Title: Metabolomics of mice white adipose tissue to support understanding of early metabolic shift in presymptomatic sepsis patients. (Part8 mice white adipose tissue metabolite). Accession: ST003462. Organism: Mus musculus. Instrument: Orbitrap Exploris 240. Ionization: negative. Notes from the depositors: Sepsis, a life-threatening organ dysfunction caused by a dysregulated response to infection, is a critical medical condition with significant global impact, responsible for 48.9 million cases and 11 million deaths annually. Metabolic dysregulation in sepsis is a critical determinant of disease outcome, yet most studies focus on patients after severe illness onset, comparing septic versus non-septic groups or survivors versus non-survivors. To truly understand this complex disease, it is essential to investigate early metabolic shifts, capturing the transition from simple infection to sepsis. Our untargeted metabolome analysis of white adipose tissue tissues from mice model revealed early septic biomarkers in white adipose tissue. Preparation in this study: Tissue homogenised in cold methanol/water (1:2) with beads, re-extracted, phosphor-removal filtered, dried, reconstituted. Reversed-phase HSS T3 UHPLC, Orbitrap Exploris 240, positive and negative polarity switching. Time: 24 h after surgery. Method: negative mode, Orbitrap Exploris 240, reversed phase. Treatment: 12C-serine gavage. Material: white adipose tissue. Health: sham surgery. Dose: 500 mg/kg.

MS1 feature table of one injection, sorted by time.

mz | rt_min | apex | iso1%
480.774 | 9.19 | 3.0e4 | -
402.851 | 9.19 | 2.7e4 | -
219.951 | 9.20 | 9.3e4 | -
102.934 | 9.20 | 8.7e4 | -
406.122 | 9.20 | 4.5e4 | -
344.864 | 9.20 | 3.9e4 | -
237.873 | 9.20 | 3.7e4 | -
271.228 | 9.20 | 3.4e4 | -
130.984 | 9.20 | 3.3e4 | -
251.938 | 9.20 | 3.0e4 | -
218.952 | 9.20 | 3.0e4 | -
147.935 | 9.20 | 2.9e4 | -
285.853 | 9.20 | 2.7e4 | -
105.017 | 9.20 | 2.7e4 | -
416.151 | 9.21 | 4.3e4 | -
314.848 | 9.21 | 3.7e4 | -
233.890 | 9.21 | 3.4e4 | -
305.910 | 9.21 | 3.4e4 | -
679.705 | 9.21 | 3.1e4 | -
276.896 | 9.21 | 2.9e4 | -
390.872 | 9.23 | 4.0e4 | -
616.768 | 9.23 | 3.9e4 | -
488.779 | 9.23 | 3.5e4 | -
347.841 | 9.23 | 3.2e4 | -
145.925 | 9.23 | 3.0e4 | -
766.695 | 9.23 | 2.7e4 | -
218.868 | 9.24 | 2.6e4 | -
340.203 | 9.25 | 2.8e4 | -
480.103 | 9.26 | 1.1e5 | 34
564.060 | 9.26 | 6.2e4 | -
461.179 | 9.26 | 4.6e4 | -
744.784 | 9.26 | 3.6e4 | -
500.104 | 9.26 | 3.5e4 | -
535.807 | 9.26 | 3.5e4 | -
507.876 | 9.26 | 3.3e4 | -
450.842 | 9.26 | 2.7e4 | -
215.862 | 9.26 | 2.7e4 | -
699.961 | 9.27 | 1.3e5 | -
418.130 | 9.27 | 1.0e5 | -
373.204 | 9.27 | 1.0e5 | -
431.107 | 9.27 | 9.9e4 | -
510.133 | 9.27 | 9.6e4 | -
520.162 | 9.27 | 8.0e4 | -
470.074 | 9.27 | 7.4e4 | -
402.066 | 9.27 | 6.6e4 | -
423.075 | 9.27 | 6.6e4 | -
476.089 | 9.27 | 5.0e4 | -
701.961 | 9.27 | 4.8e4 | -
472.071 | 9.27 | 4.0e4 | -
477.778 | 9.27 | 3.5e4 | -
141.936 | 9.27 | 3.4e4 | -
463.890 | 9.27 | 3.4e4 | -
479.105 | 9.27 | 3.4e4 | -
202.929 | 9.27 | 3.3e4 | -
403.850 | 9.27 | 3.1e4 | -
189.940 | 9.27 | 3.1e4 | -
483.792 | 9.27 | 3.1e4 | -
406.106 | 9.27 | 2.9e4 | -
128.871 | 9.27 | 2.6e4 | -
490.132 | 9.28 | 6.7e4 | -
384.874 | 9.28 | 4.2e4 | -
131.944 | 9.28 | 3.7e4 | -
221.842 | 9.28 | 3.7e4 | -
385.164 | 9.28 | 3.4e4 | -
186.934 | 9.28 | 3.2e4 | -
83.931 | 9.28 | 2.7e4 | -
349.867 | 9.29 | 5.7e4 | -
365.884 | 9.29 | 3.5e4 | -
162.934 | 9.29 | 3.4e4 | -
309.174 | 9.29 | 3.1e4 | -
348.839 | 9.29 | 3.1e4 | -
673.743 | 9.29 | 2.7e4 | -
250.145 | 9.30 | 9.3e4 | -
458.862 | 9.30 | 4.3e4 | -
515.823 | 9.30 | 3.8e4 | -
324.908 | 9.30 | 3.4e4 | -
488.808 | 9.30 | 2.9e4 | -
371.291 | 9.31 | 5.0e4 | -
398.887 | 9.31 | 4.5e4 | -
325.907 | 9.31 | 4.4e4 | -
654.806 | 9.32 | 3.8e4 | -
386.859 | 9.32 | 2.7e4 | -
223.901 | 9.34 | 1.2e5 | -
468.816 | 9.34 | 3.4e4 | -
405.849 | 9.34 | 3.1e4 | -
557.813 | 9.34 | 2.9e4 | -
75.009 | 9.34 | 2.8e4 | -
481.793 | 9.34 | 2.7e4 | -
602.765 | 9.34 | 2.7e4 | -
212.921 | 9.35 | 5.7e4 | -
127.942 | 9.35 | 4.5e4 | -
507.876 | 9.35 | 3.2e4 | -
321.872 | 9.35 | 2.9e4 | -
130.984 | 9.35 | 2.6e4 | -
598.854 | 9.36 | 4.8e4 | -
214.926 | 9.36 | 3.7e4 | -
539.825 | 9.36 | 3.0e4 | -
318.872 | 9.36 | 2.9e4 | -
462.879 | 9.37 | 7.4e4 | -
538.826 | 9.37 | 3.9e4 | -
330.899 | 9.37 | 3.8e4 | -
538.801 | 9.37 | 3.7e4 | -
233.890 | 9.37 | 3.6e4 | -
119.033 | 9.38 | 4.0e4 | -
778.710 | 9.38 | 3.9e4 | -
748.724 | 9.38 | 3.5e4 | -
166.994 | 9.38 | 3.4e4 | -
159.887 | 9.38 | 3.3e4 | -
102.957 | 9.38 | 2.9e4 | -
102.934 | 9.39 | 7.8e4 | -
478.777 | 9.39 | 5.3e4 | -
357.922 | 9.39 | 4.0e4 | -
617.767 | 9.39 | 4.0e4 | -
517.779 | 9.39 | 3.8e4 | -
343.893 | 9.39 | 3.7e4 | -
240.855 | 9.40 | 3.2e4 | -
274.960 | 9.41 | 3.8e4 | -
744.785 | 9.41 | 3.1e4 | -
361.167 | 9.42 | 8.8e4 | -
610.810 | 9.42 | 6.8e4 | -
171.886 | 9.42 | 4.5e4 | -
209.918 | 9.42 | 3.4e4 | -
187.098 | 9.42 | 3.2e4 | -
480.793 | 9.42 | 3.1e4 | -
466.796 | 9.42 | 2.7e4 | -
378.157 | 9.43 | 7.2e4 | -
346.863 | 9.43 | 3.9e4 | -
324.846 | 9.43 | 2.6e4 | -
193.997 | 9.43 | 2.6e4 | -
219.951 | 9.45 | 1.2e5 | -
482.166 | 9.45 | 9.2e4 | -
492.195 | 9.45 | 8.3e4 | -
484.163 | 9.45 | 5.4e4 | -
248.922 | 9.45 | 4.4e4 | -
174.926 | 9.45 | 4.3e4 | -
678.796 | 9.45 | 3.4e4 | -
455.142 | 9.45 | 3.4e4 | -
753.019 | 9.45 | 3.4e4 | -
215.862 | 9.45 | 3.1e4 | -
336.846 | 9.45 | 3.0e4 | -
505.172 | 9.45 | 2.6e4 | -
471.115 | 9.46 | 1.2e5 | -
539.103 | 9.46 | 9.5e4 | 27
675.077 | 9.46 | 6.7e4 | -
87.925 | 9.46 | 4.9e4 | -
207.931 | 9.46 | 4.8e4 | -
158.939 | 9.46 | 4.7e4 | -
384.874 | 9.46 | 4.2e4 | -
407.879 | 9.46 | 4.0e4 | -
132.923 | 9.46 | 4.0e4 | -
214.880 | 9.46 | 3.8e4 | -
314.848 | 9.46 | 3.6e4 | -
256.868 | 9.46 | 3.6e4 | -
174.865 | 9.46 | 3.5e4 | -
309.174 | 9.46 | 3.3e4 | -
181.907 | 9.46 | 3.2e4 | -
261.900 | 9.46 | 3.1e4 | -
335.881 | 9.46 | 3.1e4 | -
187.873 | 9.46 | 2.9e4 | -
461.160 | 9.47 | 1.1e5 | -
410.162 | 9.47 | 9.6e4 | -
685.032 | 9.47 | 4.0e4 | -
131.944 | 9.47 | 3.5e4 | -
221.842 | 9.47 | 3.2e4 | -
602.765 | 9.47 | 2.7e4 | -
522.776 | 9.47 | 2.6e4 | -
102.934 | 9.48 | 7.5e4 | -
666.059 | 9.48 | 6.2e4 | -
607.090 | 9.48 | 5.9e4 | -
529.147 | 9.48 | 4.8e4 | -
302.874 | 9.48 | 4.7e4 | -
624.707 | 9.48 | 4.5e4 | -
141.868 | 9.48 | 3.7e4 | -
512.118 | 9.48 | 3.4e4 | -
276.896 | 9.48 | 2.8e4 | -
539.826 | 9.48 | 2.8e4 | -
669.749 | 9.49 | 4.1e4 | -
156.895 | 9.49 | 3.7e4 | -
180.919 | 9.49 | 3.4e4 | -
333.864 | 9.49 | 3.2e4 | -
338.874 | 9.50 | 4.8e4 | -
320.834 | 9.50 | 4.2e4 | -
319.890 | 9.50 | 3.9e4 | -
557.871 | 9.50 | 2.8e4 | -
816.709 | 9.50 | 2.6e4 | -
121.904 | 9.51 | 6.2e4 | -
175.962 | 9.51 | 5.4e4 | -
165.844 | 9.51 | 4.3e4 | -
353.200 | 9.51 | 3.8e4 | -
171.947 | 9.51 | 3.4e4 | -
146.884 | 9.51 | 3.3e4 | -
464.163 | 9.51 | 3.3e4 | -
284.878 | 9.51 | 3.2e4 | -
227.887 | 9.51 | 2.9e4 | -
582.881 | 9.51 | 2.7e4 | -
538.801 | 9.51 | 2.6e4 | -
102.933 | 9.52 | 7.9e4 | -
530.792 | 9.52 | 4.5e4 | -
348.839 | 9.52 | 3.9e4 | -
199.887 | 9.53 | 5.7e4 | -
